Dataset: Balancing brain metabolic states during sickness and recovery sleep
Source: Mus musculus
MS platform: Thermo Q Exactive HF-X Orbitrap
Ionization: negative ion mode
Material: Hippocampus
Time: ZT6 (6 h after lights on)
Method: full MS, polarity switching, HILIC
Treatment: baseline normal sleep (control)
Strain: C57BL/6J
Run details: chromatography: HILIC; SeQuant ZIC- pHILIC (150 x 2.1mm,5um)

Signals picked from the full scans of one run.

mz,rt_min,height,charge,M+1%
199.170,15.72,1.1e6,-,-
174.952,15.72,1.1e6,-,-
115.040,15.72,1.1e6,-,-
156.943,15.72,4.7e5,-,-
801.821,15.72,3.7e5,-,-
78.959,15.74,3.7e6,-,-
724.831,15.74,7.9e5,-,-
85.029,15.74,7.5e5,-,-
548.866,15.76,3.8e6,1,5
112.051,15.76,2.5e6,-,-
174.938,15.76,8.1e5,-,-
746.813,15.76,6.9e5,-,-
735.821,15.76,3.4e5,-,-
636.848,15.76,3.2e5,-,-
570.848,15.77,2.0e6,-,-
234.923,15.77,1.1e6,-,-
647.839,15.77,4.8e5,-,-
768.794,15.77,4.5e5,-,-
394.884,15.79,3.2e6,1,3
592.830,15.79,1.5e6,-,-
122.967,15.79,4.9e5,-,-
89.024,15.81,3.6e6,1,3
416.866,15.81,3.4e6,1,3
162.960,15.81,1.6e6,-,-
614.812,15.81,9.9e5,-,-
438.848,15.83,2.6e6,-,-
636.794,15.83,1.2e6,-,-
427.857,15.83,8.9e5,-,-
548.812,15.83,6.4e5,-,-
537.821,15.83,6.0e5,-,-
328.884,15.83,4.1e5,-,-
87.045,15.85,3.4e6,-,-
129.092,15.85,2.4e6,-,-
460.830,15.85,1.7e6,-,-
84.009,15.85,1.7e6,-,-
403.848,15.85,8.4e5,-,-
392.857,15.85,8.3e5,-,-
116.928,15.85,7.4e5,-,-
680.758,15.85,6.3e5,-,-
471.821,15.85,5.9e5,-,-
